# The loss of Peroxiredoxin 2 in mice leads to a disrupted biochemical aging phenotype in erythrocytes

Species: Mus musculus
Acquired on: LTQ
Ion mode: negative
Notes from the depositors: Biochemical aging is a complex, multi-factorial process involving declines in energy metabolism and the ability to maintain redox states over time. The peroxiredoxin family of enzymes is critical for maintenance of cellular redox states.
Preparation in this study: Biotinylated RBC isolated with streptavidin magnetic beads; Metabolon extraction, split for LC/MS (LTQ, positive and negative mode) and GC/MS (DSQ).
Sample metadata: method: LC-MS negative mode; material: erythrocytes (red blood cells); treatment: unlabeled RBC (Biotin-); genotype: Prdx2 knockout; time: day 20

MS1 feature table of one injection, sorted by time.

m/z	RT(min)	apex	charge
472.9	1.79	1.4e3	-
498.0	1.79	3.3e3	1
519.1	1.79	1.3e3	-
299.3	1.80	1.6e3	-
189.1	1.82	4.7e3	-
156.2	1.83	2.2e3	-
267.1	1.83	1.6e3	-
341.2	1.83	2.1e3	-
387.0	1.83	2.0e3	-
192.1	1.84	2.3e3	-
328.2	1.84	1.5e3	-
300.8	1.85	2.1e3	-
330.7	1.86	1.3e3	-
316.4	1.86	1.9e3	-
570.3	1.87	2.2e3	1
274.2	1.87	1.4e3	-
363.2	1.88	1.8e3	-
324.0	1.88	1.5e3	-
480.5	1.89	3.6e3	-
144.3	1.89	3.0e3	-
267.4	1.89	1.9e3	-
258.3	1.89	1.4e3	-
239.1	1.89	4.0e3	-
233.2	1.89	3.9e3	-
170.2	1.89	3.8e3	-
608.1	1.89	3.3e3	-
359.2	1.89	1.8e3	-
250.2	1.89	1.5e3	-
249.1	1.89	1.5e3	-
345.0	1.90	1.6e4	1
367.3	1.90	5.8e3	1
268.1	1.90	3.3e3	-
208.2	1.90	2.2e3	-
272.1	1.90	2.1e3	-
715.4	1.90	1.9e3	1
383.2	1.90	1.9e3	-
562.3	1.90	1.4e3	1
217.1	1.91	6.3e3	-
344.2	1.91	4.3e3	-
578.1	1.91	2.0e3	1
392.3	1.92	1.4e3	-
120.3	1.92	4.3e3	-
443.1	1.92	3.7e3	1
377.2	1.92	1.5e3	-
164.1	1.93	7.7e3	-
295.2	1.93	3.7e3	-
260.0	1.93	1.3e3	-
223.1	1.94	5.5e3	-
345.4	1.94	2.0e3	-
224.2	1.94	1.8e3	-
221.1	1.95	3.6e3	-
229.0	1.96	5.7e3	-
330.6	1.96	1.6e3	-
178.2	1.97	8.0e3	-
156.5	1.97	3.6e3	-
251.0	1.97	2.3e3	-
266.3	1.97	1.4e3	-
350.6	1.98	1.3e3	-
244.3	1.98	2.0e3	-
363.1	1.99	2.0e3	-
205.0	2.00	3.5e3	-
328.8	2.00	2.4e3	-
297.3	2.01	3.6e3	-
222.1	2.01	2.6e3	-
231.1	2.01	2.4e3	-
226.1	2.01	1.5e3	-
443.1	2.02	1.1e4	-
132.3	2.02	4.8e3	-
465.1	2.02	2.0e3	1
266.9	2.03	2.2e3	-
246.1	2.04	2.1e3	-
314.9	2.04	1.4e3	-
316.5	2.04	1.9e3	-
278.2	2.04	1.3e3	-
444.2	2.05	3.4e3	-
427.1	2.05	2.7e3	-
264.3	2.07	1.8e3	-
216.5	2.07	1.4e3	-
758.2	2.08	3.6e3	1
261.0	2.08	2.1e3	-
259.0	2.08	2.1e3	-
251.0	2.08	1.8e3	-
282.3	2.08	1.7e3	-
194.2	2.10	2.5e3	-
372.6	2.10	2.0e3	-
221.4	2.10	1.7e3	-
485.2	2.11	1.8e3	-
297.1	2.13	2.3e3	-
940.4	2.13	3.8e3	-
270.2	2.13	2.3e3	-
262.3	2.13	2.2e3	-
276.2	2.13	1.6e3	-
859.4	2.13	1.5e3	-
204.2	2.13	1.4e3	-
298.3	2.13	1.3e3	-
327.0	2.13	1.3e3	-
477.6	2.13	1.3e3	-
439.3	2.14	8.5e3	1
269.1	2.14	5.1e3	-
292.0	2.14	3.9e3	-
